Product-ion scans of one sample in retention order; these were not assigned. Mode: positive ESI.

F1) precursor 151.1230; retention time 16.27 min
78.9995 8
87.0047 5
88.0049 77
97.0101 100
106.0153 10
111.0207 25
115.9645 11
116.9723 4
133.9749 11
138.9802 9

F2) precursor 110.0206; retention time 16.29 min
54.9935 5
84.0357 5
87.0047 100
88.0050 32
96.0100 13
97.0101 84
100.8983 6

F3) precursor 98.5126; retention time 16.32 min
56.0503 2
57.0456 100
58.0295 4
82.0657 3

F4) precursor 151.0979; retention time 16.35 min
69.9940 2
78.9995 8
87.0048 5
88.0049 77
97.0101 100
106.0153 11
111.0207 23
115.9645 11
116.9723 4
133.9748 11
138.9802 9

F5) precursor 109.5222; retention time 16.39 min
69.0455 2
72.9377 4
74.9984 5
84.0035 4
86.0071 5
87.0047 100
96.0099 38
98.0142 5

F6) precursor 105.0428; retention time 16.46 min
58.0660 24
60.0817 4
61.0405 8
64.0166 100
95.0496 4
105.0452 8

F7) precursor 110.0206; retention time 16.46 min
87.0047 100
88.0049 32
96.0100 35
97.0102 49

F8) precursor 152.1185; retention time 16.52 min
78.9996 9
79.9974 3
88.0050 85
89.0027 30
97.0103 100
98.0079 37
100.0148 10
106.0155 9
107.0132 3
109.0202 3
111.0208 27
112.0185 10
115.9646 13
116.9727 4
117.9600 4
133.9750 12
135.9704 4
138.9804 9
140.9758 3

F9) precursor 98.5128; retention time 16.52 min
57.0457 100
58.0296 3
82.0659 3

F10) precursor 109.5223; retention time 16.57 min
69.0457 4
72.9380 2
74.9984 4
77.9993 2
84.0037 4
86.0072 4
87.0048 100
92.0854 3
96.0099 29
98.0144 5

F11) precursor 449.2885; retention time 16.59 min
67.9054 3
86.0971 26
87.0298 2
92.0865 4
163.0165 4
184.0739 19
189.0063 17
203.0217 5
213.0396 3
225.1869 3
372.8128 3
449.2878 100

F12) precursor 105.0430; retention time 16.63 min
58.0660 18
60.0817 3
61.0405 2
64.0167 100
95.0496 2
105.0454 2

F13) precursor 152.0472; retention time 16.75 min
69.9942 3
78.9996 9
79.9973 3
87.0049 2
88.0050 87
89.0027 28
97.0103 100
98.0079 35
100.0149 10
106.0154 7
107.0130 2
109.0203 3
111.0208 39
112.0185 12
115.9646 14
116.9726 5
117.9600 4
120.0260 3
133.9751 12
135.9704 4
138.9804 10
140.9759 3

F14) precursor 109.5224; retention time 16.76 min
69.0458 6
74.9984 7
77.9995 2
84.0039 6
86.0075 3
87.0048 100
96.0100 32
98.0144 5

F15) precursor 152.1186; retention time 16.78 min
69.9941 2
78.9997 8
79.9974 3
88.0051 89
89.0028 31
97.0103 100
98.0080 39
100.0150 10
106.0155 8
107.0132 3
109.0203 3
111.0209 40
112.0186 14
115.9647 14
116.9728 5
117.9602 5
120.0262 2
133.9751 13
135.9705 5
138.9804 10
140.9760 3

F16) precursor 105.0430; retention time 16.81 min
58.0662 11
64.0168 100

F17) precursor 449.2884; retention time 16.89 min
86.0973 24
92.0794 5
111.9040 3
125.0002 4
183.1086 3
184.0737 30
189.0062 13
195.8326 3
203.0222 5
248.2292 3
293.1537 4
335.2419 2
449.2886 100

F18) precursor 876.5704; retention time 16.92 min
71.0737 5
83.0866 5
86.0974 38
146.9822 100
184.0741 10
437.0260 5
603.5340 21
625.5186 42
626.5204 20
836.4454 5

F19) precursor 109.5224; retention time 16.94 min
69.0456 11
72.9380 2
74.9985 10
77.9994 4
84.0036 10
87.0048 100
90.9484 2
93.0454 2
96.0101 33
98.0143 11
107.0200 2

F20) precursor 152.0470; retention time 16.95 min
69.9942 2
78.9996 8
79.9973 3
88.0050 83
89.0027 27
97.0103 100
98.0080 34
100.0149 12
106.0155 9
107.0130 3
109.0201 3
111.0209 47
112.0186 15
115.9647 13
116.9726 5
117.9601 5
120.0261 2
133.9751 13
135.9705 4
138.9804 9
140.9758 4

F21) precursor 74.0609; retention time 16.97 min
56.0505 48
57.0345 2
74.0610 100

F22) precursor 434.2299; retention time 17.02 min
59.0322 11
61.0114 7
62.9906 6
73.0476 24
75.0269 32
77.0426 87
79.0218 39
86.9379 5
91.0582 100
93.0374 88
95.0167 8
100.0583 7
105.0737 36
116.0536 5
119.0893 5
153.1414 4
221.2234 5

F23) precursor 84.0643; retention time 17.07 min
56.0505 100
57.0538 7
67.0300 8

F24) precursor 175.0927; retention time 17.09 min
68.0504 4
82.0534 28
83.0612 3
92.0377 11
93.0455 3
94.0533 18
95.0611 12
96.0689 2
106.0533 2
108.0689 7
109.0403 2
120.0561 3
133.0640 9
134.0718 33
135.0795 100
147.0794 2
153.0900 3
161.0825 5

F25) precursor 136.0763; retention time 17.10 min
53.0269 4
67.0424 3
68.0377 7
68.0504 4
69.0218 4
83.0248 4
84.0325 9
93.0454 96
94.0534 100
95.0558 10
95.0618 9
134.0716 50

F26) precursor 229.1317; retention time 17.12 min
65.0269 3
106.0529 5
124.0635 3
139.0508 3
147.0792 18
165.0894 5
187.0982 33
188.1060 100
189.1096 8

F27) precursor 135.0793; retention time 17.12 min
52.0191 3
53.0269 4
67.0425 2
68.0378 5
69.0218 3
83.0248 2
84.0327 5
93.0454 89
94.0533 100
95.0558 5
95.0613 3
135.0796 42

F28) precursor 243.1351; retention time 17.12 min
161.0826 66
179.0933 32
202.1092 100
203.1129 8
220.1198 34
221.1230 4

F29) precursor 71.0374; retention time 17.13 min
52.0191 12
53.0032 54
53.0270 11
53.0398 3
54.0110 4
54.0349 3
55.0188 100
56.0502 2
61.5781 2
69.0455 2
69.4246 2
71.0374 40

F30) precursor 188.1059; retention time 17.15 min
54.0348 3
65.0269 53
78.8881 2
88.0223 3
93.0453 3
94.0531 2
106.0531 70
107.0611 8
122.0717 2
124.0640 4
139.0505 7
146.0719 7
147.0670 17
147.0791 100
148.0862 9
162.0907 8
165.0901 13
173.0830 3
188.1062 92

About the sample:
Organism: Equus caballus
Method: dd-MS2 acquisition
Material: blood plasma
Health: equine metabolic syndrome (EMS treated group)
Study: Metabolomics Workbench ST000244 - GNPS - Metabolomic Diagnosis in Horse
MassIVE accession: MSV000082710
